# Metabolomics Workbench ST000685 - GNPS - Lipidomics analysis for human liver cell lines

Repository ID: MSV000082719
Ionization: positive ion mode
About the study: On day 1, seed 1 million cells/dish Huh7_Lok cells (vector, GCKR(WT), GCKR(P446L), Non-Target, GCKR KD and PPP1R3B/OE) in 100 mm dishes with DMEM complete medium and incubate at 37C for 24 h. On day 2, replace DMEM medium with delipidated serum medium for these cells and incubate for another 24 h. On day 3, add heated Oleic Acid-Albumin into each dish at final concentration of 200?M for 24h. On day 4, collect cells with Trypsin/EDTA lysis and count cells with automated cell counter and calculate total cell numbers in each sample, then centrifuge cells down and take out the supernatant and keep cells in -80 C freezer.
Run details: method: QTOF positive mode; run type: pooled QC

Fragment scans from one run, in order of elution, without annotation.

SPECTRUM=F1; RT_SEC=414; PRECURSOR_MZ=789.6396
Mass,int (%)
124.9991,2
184.0728,100
185.0755,48
186.0772,35
187.0797,5
787.0673,5

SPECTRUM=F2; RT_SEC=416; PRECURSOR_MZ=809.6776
Mass,int (%)
124.9996,2
146.9813,3
184.0733,100
604.5389,4
625.5169,3
626.5204,18
749.5112,2
750.5140,24
786.6033,1
791.6422,3
807.0377,2

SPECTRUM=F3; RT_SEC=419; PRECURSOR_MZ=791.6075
Mass,int (%)
164.0069,1
184.0723,11
185.0750,6
186.0770,5
187.0798,2
188.0818,1
603.5338,1
606.5554,1
608.5460,1
628.5368,1
649.5009,1
650.5186,9
651.5342,1
732.5110,1
748.4992,6
774.5947,1
791.6146,100

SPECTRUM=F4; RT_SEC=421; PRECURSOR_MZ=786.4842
Mass,int (%)
86.0972,4
124.9994,8
184.0723,100
184.7896,2
184.9565,7
502.3280,2
506.3599,2
524.3705,6
603.5331,2
784.0692,15

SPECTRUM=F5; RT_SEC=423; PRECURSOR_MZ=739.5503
Mass,int (%)
121.1014,1
129.0576,1
147.1156,1
203.1798,2
280.2973,1
281.3028,1
361.2752,19
362.2769,21
378.2769,12
379.2805,10
452.3190,1
459.2232,1
556.5123,1
598.5278,6
680.5031,2
721.5386,2
737.1810,2
739.5485,100

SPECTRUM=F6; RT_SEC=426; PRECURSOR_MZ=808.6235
Mass,int (%)
146.9812,11
184.0730,26
603.5350,22
625.5189,77
749.5113,100
805.9775,5

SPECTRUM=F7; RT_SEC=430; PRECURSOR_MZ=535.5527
Mass,int (%)
252.2678,10
253.2714,10
264.2687,97
265.2722,100
270.2789,2
271.2830,2
282.2792,14
283.2826,17
505.5172,7
517.5181,21
533.8084,2

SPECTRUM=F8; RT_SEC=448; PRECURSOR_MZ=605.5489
Mass,int (%)
193.0412,1
213.1595,1
215.1412,2
223.0509,3
241.0622,1
243.1734,1
264.2679,2
265.2704,2
271.2049,6
279.1137,13
297.1252,2
335.1759,12
343.0848,2
361.0941,1
417.1544,1
493.1924,2
549.2549,3
605.5490,100

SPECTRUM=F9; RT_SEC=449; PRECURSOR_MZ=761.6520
Mass,int (%)
124.9993,1
184.0726,69
185.0759,6
186.0746,1
761.6449,100

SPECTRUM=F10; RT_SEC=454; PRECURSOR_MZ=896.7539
Mass,int (%)
86.0968,5
184.0732,5
691.6034,11
713.5836,24
811.6055,12
825.6177,4
825.6933,4
836.6240,4
837.5767,97
838.6286,12
866.6028,4
893.8052,6
896.7584,100

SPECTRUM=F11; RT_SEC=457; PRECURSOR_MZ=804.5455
Mass,int (%)
146.9813,2
184.0724,19
185.0758,6
186.0770,3
313.2704,1
387.2901,2
599.4990,3
612.5693,11
621.4841,14
621.6071,2
641.6302,2
736.5674,8
745.4788,18
745.5748,2
745.6011,5
786.5956,2
795.6398,2
804.5507,100

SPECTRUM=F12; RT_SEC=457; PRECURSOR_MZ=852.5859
Mass,int (%)
162.9549,2
184.0716,27
185.0770,2
669.5107,2
669.6020,8
711.5808,2
770.5878,1
793.5115,22
793.5875,8
794.6075,3
822.6697,2
852.5901,100

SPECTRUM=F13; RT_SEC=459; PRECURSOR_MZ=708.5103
Mass,int (%)
264.2672,2
265.2704,1
309.2808,1
383.1499,1
439.1996,4
495.2627,14
549.4965,1
551.3298,18
607.3903,31
663.4564,47
667.2347,1
690.6330,1
708.5085,100

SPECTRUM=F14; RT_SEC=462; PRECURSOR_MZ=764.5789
Mass,int (%)
102.1267,17
184.0725,88
185.0756,22
186.0765,18
491.3260,4
495.2622,6
551.3236,6
579.5369,100
581.5165,5
623.5042,4
663.4492,35
705.4836,16

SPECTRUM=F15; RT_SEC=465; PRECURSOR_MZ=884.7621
Mass,int (%)
86.0969,5
124.9996,5
184.0734,32
198.0877,1
264.2713,1
291.1226,1
787.6780,3
813.6639,1
813.6850,6
825.5588,1
826.6524,3
854.6317,1
866.6926,1
884.7558,100

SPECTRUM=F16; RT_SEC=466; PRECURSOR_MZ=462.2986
Mass,int (%)
73.0458,3
162.9424,15
324.9782,14
341.0140,14
462.2953,100

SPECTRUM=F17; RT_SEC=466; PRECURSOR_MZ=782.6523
Mass,int (%)
184.0729,100
236.2352,5
252.2672,3
264.2680,4
577.5154,5
590.5904,4
599.5003,10
602.5865,19
641.5859,63
723.4926,15
723.5493,3
780.0344,3
780.0551,4
782.6484,72

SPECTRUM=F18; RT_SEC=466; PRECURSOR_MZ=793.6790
Mass,int (%)
184.0711,2
580.6053,1
586.5958,1
604.6038,1
608.5756,1
610.6113,9
652.5928,3
734.6005,25
750.5747,1
791.0980,1
793.6755,100

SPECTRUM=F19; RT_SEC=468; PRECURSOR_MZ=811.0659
Mass,int (%)
146.9812,4
184.0727,73
185.0773,4
605.6041,3
626.5828,13
627.5880,75
628.5303,3
628.5923,37
749.1625,2
750.5818,9
751.5837,100
752.5335,3
752.5847,92
776.6026,2
787.6885,3
793.6496,3
808.9953,2
809.0328,4

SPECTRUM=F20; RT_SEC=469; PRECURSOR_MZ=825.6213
Mass,int (%)
162.9551,6
184.0726,100
185.0756,9
642.5581,10
766.5508,97

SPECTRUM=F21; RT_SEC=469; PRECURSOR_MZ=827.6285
Mass,int (%)
184.0722,9
185.0762,2
186.0775,1
198.0886,10
612.6105,1
629.6021,1
630.6199,1
644.5621,1
767.5598,1
768.5579,13
798.1115,1
809.6743,3
819.6953,1
824.9804,1
827.6351,100

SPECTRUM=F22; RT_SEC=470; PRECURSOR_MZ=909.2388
Mass,int (%)
86.0965,5
198.0880,5
267.0008,4
281.0512,9
298.0886,3
341.0203,5
342.0209,4
355.0721,15
356.0716,11
371.1052,13
372.1060,6
429.0879,6
430.0863,3
445.1188,11
446.1209,11
838.6701,12
849.6174,4
909.2432,100

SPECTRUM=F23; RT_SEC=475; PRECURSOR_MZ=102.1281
Mass,int (%)
53.0045,1
57.0726,2
58.0666,13
59.8979,1
60.0467,44
60.0827,37
61.0699,1
72.0822,2
74.0978,6
102.1290,100

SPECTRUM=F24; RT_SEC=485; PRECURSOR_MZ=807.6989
Mass,int (%)
184.0719,2
594.6168,1
600.6143,1
618.6159,1
624.5005,1
624.5714,1
624.6274,8
748.4951,1
748.5547,2
748.6173,24
805.0769,1
807.6920,100

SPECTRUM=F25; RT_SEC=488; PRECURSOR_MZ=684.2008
Mass,int (%)
147.0650,1
207.0319,2
221.0835,4
225.0431,1
239.0949,1
266.9993,2
281.0507,3
295.1032,1
299.0641,1
341.0180,15
355.0699,11
359.0281,3
400.9843,2
429.0888,28
445.1186,1
489.0540,1
666.6382,1
684.2022,100

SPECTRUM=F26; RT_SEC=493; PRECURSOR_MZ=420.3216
Mass,int (%)
86.0982,3
149.0240,7
150.0288,2
162.9460,9
171.1370,5
184.0674,2
264.2684,8
268.9775,3
276.1667,2
313.0042,8
322.3470,29
325.0408,10
343.0541,8
399.8004,4
403.1386,3
411.3144,5
411.8155,3
420.3212,100

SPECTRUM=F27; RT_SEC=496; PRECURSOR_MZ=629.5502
Mass,int (%)
151.1456,1
262.2537,2
263.2580,1
265.2722,2
293.2114,2
339.2963,3
355.2865,4
356.2871,6
383.3197,5
384.3174,8
411.3429,8
412.3496,9
439.3777,3
440.3816,5
467.4074,4
468.4139,7
627.5288,1
629.5517,100

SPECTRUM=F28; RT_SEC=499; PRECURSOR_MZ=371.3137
Mass,int (%)
71.0891,2
73.0475,14
111.0442,2
129.0533,20
129.0689,4
147.0642,14
149.1281,3
241.1794,7
250.9677,6
259.1903,10
266.9984,40
268.2563,5
281.0510,13
285.0041,16
285.0287,3
355.0690,100
356.0727,4
371.3145,12

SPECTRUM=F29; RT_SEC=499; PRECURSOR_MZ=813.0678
Mass,int (%)
124.9971,2
184.0721,100
185.0731,2
252.2674,2
264.2670,28
265.2695,8
282.2770,2
614.6199,8
615.6262,7
616.6363,2
617.6470,2
632.6352,24
633.6353,29
650.6472,5
651.6443,5
787.5961,2
794.6878,50
795.6885,84

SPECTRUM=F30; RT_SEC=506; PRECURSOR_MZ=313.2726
Mass,int (%)
57.0711,4
65.0428,1
67.0545,1
71.0869,2
71.0957,1
83.0866,3
85.1024,2
89.0608,1
91.0552,19
95.0864,2
121.0277,1
123.1182,1
137.1320,1
149.0226,28
205.0864,5
245.2244,1
257.2433,2
313.2738,100
